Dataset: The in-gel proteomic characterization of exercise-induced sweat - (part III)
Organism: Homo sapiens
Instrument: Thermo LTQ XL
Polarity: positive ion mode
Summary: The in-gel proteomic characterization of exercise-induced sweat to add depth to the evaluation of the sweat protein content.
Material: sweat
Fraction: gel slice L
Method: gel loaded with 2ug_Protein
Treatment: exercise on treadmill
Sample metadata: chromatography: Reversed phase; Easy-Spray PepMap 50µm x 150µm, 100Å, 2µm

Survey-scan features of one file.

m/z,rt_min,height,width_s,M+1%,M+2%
875.199,5.55,4.8e2,28,-,-
873.199,5.82,8.9e2,38,-,-
566.068,5.91,4.7e2,36,-,-
423.455,5.97,6.5e2,70,-,-
536.164,6.02,6.0e2,14,-,-
507.099,6.04,8.1e2,87,-,-
760.219,6.04,6.7e2,75,-,-
455.859,6.07,5.5e2,31,-,-
893.228,6.10,5.5e2,37,-,-
1038.269,6.13,8.3e2,67,-,-
371.943,6.13,7.7e2,67,-,-
448.098,6.16,7.9e2,22,-,-
906.258,6.16,7.1e2,33,72,-
683.223,6.16,6.9e2,16,-,-
414.269,6.19,7.2e2,31,-,-
350.892,6.22,6.7e2,29,-,-
359.042,6.24,8.6e2,44,-,-
379.393,6.24,5.7e2,75,-,-
744.192,6.41,7.0e2,32,-,-
492.051,6.41,6.8e2,58,-,-
369.372,6.53,6.5e2,49,-,-
407.424,6.64,5.8e2,45,-,-
374.903,6.71,2.3e3,25,-,-
449.112,6.71,7.8e2,60,-,-
372.908,6.80,2.6e3,25,-,-
354.897,6.80,1.7e3,29,-,-
581.120,6.80,6.2e2,52,-,-
431.098,6.94,9.2e2,38,-,-
669.172,7.12,9.0e2,34,-,-
441.245,7.12,5.2e2,34,-,-
413.214,7.17,1.5e3,49,-,-
607.208,7.17,9.7e2,59,-,-
873.201,7.17,5.7e2,25,-,-
395.203,7.24,1.7e3,45,-,-
394.300,7.37,2.4e3,17,-,-
363.232,7.41,2.4e3,17,-,-
441.296,7.41,1.3e3,19,-,-
359.237,7.41,1.1e3,36,-,-
363.268,7.47,3.7e3,17,-,-
413.265,7.47,2.9e3,19,-,-
